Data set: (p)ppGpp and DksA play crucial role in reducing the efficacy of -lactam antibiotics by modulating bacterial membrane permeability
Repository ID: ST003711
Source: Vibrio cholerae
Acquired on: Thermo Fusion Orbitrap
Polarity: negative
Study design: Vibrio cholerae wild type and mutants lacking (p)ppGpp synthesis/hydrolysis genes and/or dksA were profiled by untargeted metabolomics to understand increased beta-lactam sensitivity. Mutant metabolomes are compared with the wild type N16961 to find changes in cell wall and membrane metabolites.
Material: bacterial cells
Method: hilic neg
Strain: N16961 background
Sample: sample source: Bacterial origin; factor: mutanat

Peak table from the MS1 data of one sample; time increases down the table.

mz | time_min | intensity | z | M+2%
256.110 | 4.45 | 4.9e3 | - | -
261.893 | 4.45 | 4.9e3 | - | -
204.020 | 4.48 | 4.1e4 | - | -
238.004 | 4.48 | 3.6e4 | - | -
385.162 | 4.48 | 1.9e4 | - | -
132.030 | 4.48 | 1.2e4 | - | -
338.019 | 4.48 | 1.1e4 | - | -
213.125 | 4.48 | 9.2e3 | - | -
213.186 | 4.48 | 8.0e3 | - | -
300.749 | 4.48 | 7.7e3 | - | -
405.922 | 4.48 | 7.4e3 | - | -
214.960 | 4.48 | 6.4e3 | - | -
178.952 | 4.48 | 5.6e3 | - | -
349.125 | 4.51 | 4.6e4 | - | -
214.049 | 4.51 | 3.4e4 | - | -
248.033 | 4.51 | 2.5e4 | - | -
201.968 | 4.51 | 1.8e4 | - | -
221.086 | 4.51 | 1.2e4 | - | -
216.908 | 4.51 | 8.0e3 | - | -
203.965 | 4.51 | 6.7e3 | - | -
403.925 | 4.51 | 6.3e3 | - | -
262.049 | 4.54 | 2.8e4 | - | -
351.177 | 4.54 | 2.1e4 | - | -
240.002 | 4.54 | 1.4e4 | - | -
212.090 | 4.54 | 9.2e3 | - | -
421.147 | 4.54 | 6.6e3 | - | -
165.069 | 4.54 | 5.2e3 | - | -
136.893 | 4.54 | 5.2e3 | - | -
333.122 | 4.54 | 4.8e3 | - | -
354.106 | 4.57 | 5.4e4 | - | -
392.909 | 4.57 | 3.2e4 | - | -
394.906 | 4.57 | 2.5e4 | - | -
468.838 | 4.57 | 2.4e4 | - | -
142.051 | 4.57 | 1.7e4 | - | -
542.771 | 4.57 | 1.5e4 | - | -
540.774 | 4.57 | 1.0e4 | - | -
452.864 | 4.57 | 9.7e3 | - | -
616.704 | 4.57 | 8.7e3 | - | -
450.867 | 4.57 | 8.5e3 | - | -
263.089 | 4.57 | 7.3e3 | - | -
618.701 | 4.57 | 6.2e3 | - | -
692.633 | 4.57 | 6.0e3 | - | -
156.067 | 4.57 | 5.8e3 | - | -
173.082 | 4.57 | 5.7e3 | - | -
159.103 | 4.57 | 4.8e3 | - | -
147.045 | 4.60 | 5.1e4 | 1 | -
466.841 | 4.60 | 2.2e4 | - | -
300.009 | 4.60 | 1.8e4 | - | -
470.836 | 4.60 | 1.1e4 | - | -
376.935 | 4.60 | 1.1e4 | - | -
544.768 | 4.60 | 1.0e4 | - | -
356.120 | 4.60 | 9.6e3 | - | -
406.949 | 4.60 | 7.0e3 | - | -
416.953 | 4.60 | 6.5e3 | - | -
382.099 | 4.60 | 5.9e3 | - | -
600.730 | 4.60 | 5.5e3 | - | -
303.002 | 4.63 | 2.0e4 | - | -
135.030 | 4.63 | 1.9e4 | - | -
217.119 | 4.63 | 1.9e4 | - | -
302.007 | 4.63 | 1.8e4 | - | -
100.040 | 4.63 | 1.4e4 | - | -
602.982 | 4.63 | 1.2e4 | - | -
396.903 | 4.63 | 7.9e3 | - | -
378.932 | 4.63 | 7.8e3 | - | -
304.999 | 4.63 | 6.4e3 | - | -
256.009 | 4.63 | 6.4e3 | - | -
715.954 | 4.63 | 6.0e3 | - | -
244.996 | 4.63 | 5.6e3 | - | -
466.133 | 4.66 | 4.7e4 | 1 | -
343.020 | 4.66 | 3.6e4 | - | -
566.091 | 4.66 | 2.9e4 | 1 | -
491.094 | 4.66 | 2.9e4 | - | -
257.057 | 4.66 | 1.3e4 | - | -
327.046 | 4.66 | 9.0e3 | - | -
749.933 | 4.66 | 8.7e3 | - | -
345.995 | 4.66 | 8.6e3 | - | -
244.130 | 4.66 | 8.6e3 | - | -
485.119 | 4.66 | 7.4e3 | - | -
713.956 | 4.66 | 6.4e3 | - | -
102.028 | 4.66 | 5.9e3 | - | -
158.082 | 4.66 | 5.7e3 | - | -
259.054 | 4.66 | 5.5e3 | - | -
125.900 | 4.66 | 5.1e3 | - | -
498.052 | 4.66 | 4.9e3 | - | -
602.068 | 4.69 | 5.1e4 | 1 | 34
288.157 | 4.69 | 3.1e4 | 1 | -
529.050 | 4.69 | 2.5e4 | 1 | -
677.997 | 4.69 | 2.1e4 | - | -
324.133 | 4.69 | 1.2e4 | - | -
447.163 | 4.69 | 9.2e3 | - | -
267.092 | 4.69 | 8.6e3 | - | -
676.915 | 4.69 | 6.4e3 | - | -
586.094 | 4.69 | 5.9e3 | - | -
171.006 | 4.69 | 5.8e3 | - | -
679.995 | 4.69 | 5.5e3 | - | -
577.107 | 4.69 | 5.2e3 | - | -
642.021 | 4.69 | 5.0e3 | - | -
313.031 | 4.69 | 4.9e3 | - | -
89.024 | 4.72 | 4.9e4 | - | -
283.069 | 4.72 | 2.3e4 | - | -
329.005 | 4.72 | 2.3e4 | - | -
811.227 | 4.72 | 2.0e4 | 1 | -
503.175 | 4.72 | 1.8e4 | - | -
202.072 | 4.72 | 1.0e4 | - | -
812.142 | 4.72 | 7.3e3 | - | -
108.021 | 4.72 | 5.0e3 | - | -
228.064 | 4.75 | 3.9e4 | 1 | -
676.000 | 4.75 | 2.7e4 | - | -
413.179 | 4.75 | 1.3e4 | - | -
152.996 | 4.75 | 1.2e4 | - | -
640.024 | 4.75 | 1.2e4 | - | -
751.930 | 4.75 | 1.1e4 | - | -
282.028 | 4.75 | 1.0e4 | - | -
885.160 | 4.75 | 1.0e4 | - | -
628.172 | 4.75 | 8.3e3 | - | -
136.863 | 4.75 | 8.0e3 | - | -
660.026 | 4.75 | 7.4e3 | - | -
285.092 | 4.75 | 7.1e3 | - | -
292.050 | 4.75 | 6.4e3 | - | -
612.185 | 4.75 | 6.2e3 | - | -
140.035 | 4.75 | 6.0e3 | - | -
887.158 | 4.75 | 4.8e3 | - | -
451.135 | 4.78 | 1.8e4 | - | -
363.120 | 4.78 | 1.2e4 | - | -
133.015 | 4.78 | 1.1e4 | - | -
605.155 | 4.78 | 1.1e4 | - | -
959.093 | 4.78 | 6.9e3 | - | -
231.028 | 4.78 | 6.4e3 | - | -
310.151 | 4.78 | 6.2e3 | - | -
468.927 | 4.78 | 6.0e3 | - | -
281.036 | 4.78 | 6.0e3 | - | -
160.061 | 4.81 | 1.4e4 | - | -
149.045 | 4.81 | 1.1e4 | - | -
131.084 | 4.81 | 8.7e3 | - | -
282.040 | 4.81 | 7.7e3 | - | -
567.182 | 4.81 | 6.8e3 | - | -
282.139 | 4.81 | 6.5e3 | - | -
525.068 | 4.81 | 6.4e3 | - | -
419.013 | 4.81 | 5.6e3 | - | -
282.135 | 4.81 | 5.5e3 | - | -
547.985 | 4.84 | 5.0e3 | - | -
338.109 | 4.87 | 3.4e4 | - | -
677.065 | 4.87 | 3.1e4 | 1 | 61
350.072 | 4.87 | 2.4e4 | - | -
99.009 | 4.87 | 1.9e4 | - | -
450.007 | 4.87 | 1.8e4 | - | -
413.976 | 4.87 | 1.7e4 | - | -
687.094 | 4.87 | 1.5e4 | - | -
537.956 | 4.87 | 1.3e4 | - | -
400.111 | 4.87 | 1.2e4 | - | -
282.144 | 4.87 | 1.0e4 | - | -
282.129 | 4.87 | 9.5e3 | - | -
661.091 | 4.87 | 9.5e3 | - | -
280.828 | 4.87 | 9.2e3 | - | -
587.158 | 4.87 | 8.7e3 | - | -
848.268 | 4.87 | 8.1e3 | - | -
383.036 | 4.87 | 7.4e3 | - | -
448.049 | 4.87 | 7.3e3 | - | -
697.067 | 4.87 | 7.1e3 | - | -
375.275 | 4.87 | 6.1e3 | - | -
639.109 | 4.90 | 5.2e4 | 1 | 43
364.088 | 4.90 | 3.5e4 | 1 | -
431.947 | 4.90 | 3.2e4 | - | -
439.979 | 4.90 | 3.0e4 | 1 | 47
328.090 | 4.90 | 2.8e4 | 1 | -
464.023 | 4.90 | 2.7e4 | - | -
611.182 | 4.90 | 2.7e4 | - | -
713.042 | 4.90 | 2.0e4 | 1 | 97
507.877 | 4.90 | 1.4e4 | - | -
478.039 | 4.90 | 1.3e4 | - | -
701.109 | 4.90 | 1.2e4 | - | -
750.997 | 4.90 | 1.1e4 | - | -
462.148 | 4.90 | 1.0e4 | - | -
433.944 | 4.90 | 1.0e4 | - | -
283.350 | 4.90 | 8.6e3 | - | -
752.995 | 4.90 | 7.8e3 | - | -
424.005 | 4.90 | 7.5e3 | - | -
679.080 | 4.90 | 7.1e3 | - | -
958.178 | 4.90 | 6.9e3 | - | -
826.946 | 4.90 | 6.8e3 | - | -
529.924 | 4.90 | 6.3e3 | - | -
342.106 | 4.90 | 6.2e3 | - | -
922.201 | 4.90 | 6.2e3 | - | -
772.997 | 4.90 | 6.1e3 | - | -
826.927 | 4.90 | 5.9e3 | - | -
749.018 | 4.93 | 2.8e4 | 1 | 105
625.197 | 4.93 | 2.5e4 | 1 | -
469.921 | 4.93 | 2.3e4 | - | -
230.067 | 4.93 | 2.0e4 | - | -
395.988 | 4.93 | 1.6e4 | - | -
453.994 | 4.93 | 1.6e4 | - | -
319.058 | 4.93 | 1.4e4 | - | -
788.972 | 4.93 | 1.2e4 | - | -
487.908 | 4.93 | 1.2e4 | - | -
342.040 | 4.93 | 1.2e4 | - | -
753.013 | 4.93 | 1.1e4 | - | -
898.881 | 4.93 | 1.1e4 | - | -
227.056 | 4.93 | 1.1e4 | - | -
412.091 | 4.93 | 1.0e4 | - | -
539.151 | 4.93 | 9.2e3 | - | -
822.951 | 4.93 | 8.6e3 | - | -
659.112 | 4.93 | 8.5e3 | - | -
733.044 | 4.93 | 8.3e3 | - | -
280.832 | 4.93 | 7.1e3 | - | -
376.020 | 4.93 | 7.0e3 | - | -
488.021 | 4.93 | 6.2e3 | - | -
790.970 | 4.93 | 5.9e3 | - | -
438.020 | 4.93 | 5.6e3 | - | -
896.883 | 4.93 | 5.5e3 | - | -
862.905 | 4.93 | 5.4e3 | - | -
378.017 | 4.93 | 5.0e3 | - | -
465.926 | 4.96 | 5.0e4 | 1 | 108
187.072 | 4.96 | 3.3e4 | - | -
340.043 | 4.96 | 3.3e4 | - | -
345.080 | 4.96 | 2.8e4 | - | -
824.949 | 4.96 | 1.3e4 | - | -
415.973 | 4.96 | 1.1e4 | - | -
451.950 | 4.96 | 1.1e4 | - | -
786.974 | 4.96 | 9.5e3 | - | -
900.878 | 4.96 | 9.1e3 | - | -
563.838 | 4.96 | 8.1e3 | - | -
623.135 | 4.96 | 6.9e3 | - | -
360.012 | 4.96 | 6.7e3 | - | -
527.927 | 4.96 | 6.6e3 | - | -
960.176 | 4.96 | 6.1e3 | - | -
163.839 | 4.96 | 5.3e3 | - | -
350.051 | 4.96 | 5.3e3 | - | -
282.033 | 4.96 | 5.2e3 | - | -
429.950 | 4.98 | 4.7e4 | 1 | -
503.882 | 4.98 | 2.9e4 | - | -
282.025 | 4.98 | 9.5e3 | - | -
455.992 | 4.98 | 7.1e3 | - | -
271.069 | 4.98 | 7.0e3 | - | -
414.088 | 4.98 | 6.6e3 | - | -
157.863 | 4.98 | 5.8e3 | - | -
108.021 | 4.98 | 5.4e3 | - | -
505.880 | 5.01 | 3.7e4 | 1 | -
541.856 | 5.01 | 1.9e4 | - | -
579.812 | 5.01 | 1.6e4 | - | -
539.859 | 5.01 | 1.3e4 | - | -
581.809 | 5.01 | 1.2e4 | - | -
489.906 | 5.01 | 1.1e4 | - | -
543.853 | 5.01 | 1.1e4 | - | -
615.789 | 5.01 | 1.0e4 | - | -
449.953 | 5.01 | 9.9e3 | - | -
691.719 | 5.01 | 9.9e3 | - | -
175.072 | 5.01 | 9.6e3 | - | -
525.882 | 5.01 | 8.0e3 | - | -
653.745 | 5.01 | 7.0e3 | - | -
613.792 | 5.01 | 6.4e3 | - | -
561.841 | 5.01 | 6.0e3 | - | -
270.085 | 5.01 | 6.0e3 | - | -
599.815 | 5.01 | 5.3e3 | - | -
689.721 | 5.04 | 1.1e4 | - | -
577.815 | 5.04 | 1.0e4 | - | -
617.786 | 5.04 | 8.9e3 | - | -
673.747 | 5.04 | 7.3e3 | - | -
206.017 | 5.04 | 6.9e3 | - | -
765.651 | 5.04 | 5.4e3 | - | -
117.056 | 5.04 | 4.9e3 | - | -
255.822 | 5.07 | 3.4e4 | - | -
257.819 | 5.07 | 3.4e4 | - | -
344.183 | 5.07 | 3.3e4 | - | -
303.050 | 5.07 | 2.2e4 | - | -
201.124 | 5.07 | 1.9e4 | - | -
281.036 | 5.07 | 1.3e4 | - | -
259.816 | 5.07 | 1.2e4 | - | -
516.268 | 5.07 | 8.6e3 | - | -
688.384 | 5.07 | 8.0e3 | - | -
187.109 | 5.07 | 6.6e3 | - | -
415.220 | 5.07 | 6.1e3 | - | -
121.039 | 5.07 | 5.9e3 | - | -
208.935 | 5.07 | 5.7e3 | - | -
686.142 | 5.10 | 1.6e4 | - | -
298.932 | 5.10 | 9.2e3 | - | -
556.492 | 5.10 | 8.6e3 | - | -
261.893 | 5.10 | 8.2e3 | - | -
338.019 | 5.10 | 5.9e3 | - | -
274.141 | 5.10 | 5.7e3 | - | -
179.842 | 5.10 | 5.4e3 | - | -
538.522 | 5.10 | 5.1e3 | - | -
96.970 | 5.13 | 5.1e4 | - | -
223.001 | 5.13 | 2.9e4 | - | -
296.934 | 5.13 | 2.3e4 | - | -
369.134 | 5.13 | 1.4e4 | - | -
370.867 | 5.13 | 1.1e4 | - | -
372.864 | 5.13 | 1.1e4 | - | -
258.978 | 5.13 | 1.1e4 | - | -
300.869 | 5.13 | 8.5e3 | - | -
207.028 | 5.13 | 6.9e3 | - | -
280.960 | 5.13 | 6.8e3 | - | -
263.890 | 5.13 | 6.3e3 | - | -
520.729 | 5.13 | 6.0e3 | - | -
266.796 | 5.13 | 5.6e3 | - | -
342.567 | 5.13 | 5.0e3 | - | -
279.039 | 5.16 | 4.5e4 | - | -
112.896 | 5.16 | 2.2e4 | - | -
204.034 | 5.16 | 2.0e4 | - | -
188.972 | 5.16 | 8.1e3 | - | -
290.841 | 5.16 | 7.9e3 | - | -
121.944 | 5.16 | 7.0e3 | - | -
127.076 | 5.16 | 5.7e3 | - | -
95.025 | 5.16 | 5.4e3 | - | -
93.009 | 5.16 | 5.1e3 | - | -
145.050 | 5.19 | 2.8e4 | - | -
959.522 | 5.19 | 1.5e4 | - | -
146.966 | 5.19 | 6.3e3 | - | -
215.067 | 5.22 | 5.3e4 | - | -
110.900 | 5.22 | 1.6e4 | - | -
470.335 | 5.22 | 1.4e4 | - | -
314.731 | 5.22 | 8.9e3 | - | -
924.487 | 5.22 | 8.6e3 | - | -
690.381 | 5.22 | 7.7e3 | - | -
292.838 | 5.22 | 7.4e3 | - | -
298.757 | 5.22 | 6.0e3 | - | -
218.960 | 5.22 | 5.3e3 | - | -
359.716 | 5.22 | 5.1e3 | - | -
213.150 | 5.22 | 5.0e3 | - | -
125.900 | 5.22 | 4.8e3 | - | -
227.140 | 5.25 | 3.0e4 | - | -
258.146 | 5.25 | 2.2e4 | - | -
220.971 | 5.25 | 2.2e4 | - | -
119.947 | 5.25 | 1.7e4 | - | -
207.999 | 5.25 | 8.4e3 | - | -
925.490 | 5.25 | 8.4e3 | - | -
137.918 | 5.25 | 7.4e3 | - | -
224.166 | 5.25 | 7.3e3 | - | -
388.664 | 5.25 | 6.7e3 | - | -
316.728 | 5.25 | 6.6e3 | - | -
261.979 | 5.25 | 6.5e3 | - | -
216.031 | 5.25 | 6.2e3 | - | -
704.357 | 5.25 | 6.1e3 | - | -
233.021 | 5.25 | 5.7e3 | - | -
221.976 | 5.28 | 4.6e4 | - | -
247.041 | 5.28 | 4.4e4 | - | -
246.021 | 5.28 | 3.3e4 | - | -
209.067 | 5.28 | 3.1e4 | - | -
206.002 | 5.28 | 2.3e4 | - | -
135.921 | 5.28 | 2.2e4 | - | -
232.005 | 5.28 | 2.1e4 | - | -
375.070 | 5.28 | 1.2e4 | - | -
187.010 | 5.28 | 1.2e4 | - | -
272.063 | 5.28 | 1.1e4 | - | -
143.915 | 5.28 | 1.0e4 | - | -
310.994 | 5.28 | 9.8e3 | - | -
312.734 | 5.28 | 8.3e3 | - | -
420.251 | 5.28 | 7.5e3 | - | -
372.690 | 5.28 | 5.6e3 | - | -
229.030 | 5.28 | 5.1e3 | - | -
128.959 | 5.31 | 5.5e4 | - | -
223.974 | 5.31 | 1.6e4 | - | -
311.100 | 5.31 | 1.1e4 | - | -
372.944 | 5.31 | 1.0e4 | - | -
170.911 | 5.31 | 6.5e3 | - | -
108.021 | 5.31 | 6.0e3 | - | -
178.943 | 5.31 | 5.9e3 | - | -
227.067 | 5.31 | 5.3e3 | - | -
299.011 | 5.34 | 3.1e4 | - | -
232.975 | 5.34 | 2.5e4 | - | -
227.033 | 5.34 | 1.4e4 | - | -
358.199 | 5.34 | 7.9e3 | - | -
94.925 | 5.37 | 4.4e4 | - | -
334.694 | 5.37 | 4.2e4 | - | -
480.562 | 5.37 | 1.4e4 | - | -
404.633 | 5.37 | 1.0e4 | - | -
222.968 | 5.37 | 9.9e3 | - | -
464.588 | 5.37 | 7.7e3 | - | -
554.495 | 5.37 | 7.7e3 | - | -
262.759 | 5.37 | 7.1e3 | - | -
151.040 | 5.37 | 6.2e3 | - | -
478.565 | 5.37 | 5.8e3 | - | -
160.061 | 5.37 | 5.7e3 | - | -
708.352 | 5.37 | 5.4e3 | - | -
338.689 | 5.37 | 4.8e3 | - | -
258.764 | 5.40 | 5.2e4 | - | -
332.697 | 5.40 | 4.6e4 | - | -
279.039 | 5.40 | 4.1e4 | - | -
256.767 | 5.40 | 4.1e4 | - | -
201.802 | 5.40 | 3.6e4 | - | -
155.866 | 5.40 | 3.5e4 | - | -
330.700 | 5.40 | 2.9e4 | - | -
172.962 | 5.40 | 2.8e4 | - | -
184.831 | 5.40 | 2.7e4 | - | -
275.845 | 5.40 | 2.7e4 | - | -
316.723 | 5.40 | 2.7e4 | - | -
277.842 | 5.40 | 2.7e4 | - | -
408.627 | 5.40 | 1.9e4 | - | -
318.720 | 5.40 | 1.9e4 | - | -
406.630 | 5.40 | 1.9e4 | - | -
193.816 | 5.40 | 1.8e4 | - | -
262.869 | 5.40 | 1.8e4 | - | -
482.559 | 5.40 | 1.6e4 | - | -
314.726 | 5.40 | 1.4e4 | - | -
150.980 | 5.40 | 1.3e4 | - | -
240.793 | 5.40 | 1.3e4 | - | -
242.790 | 5.40 | 1.3e4 | - | -
336.692 | 5.40 | 1.3e4 | - | -
300.825 | 5.40 | 1.3e4 | - | -
158.847 | 5.40 | 1.3e4 | - | -
274.093 | 5.40 | 1.2e4 | - | -
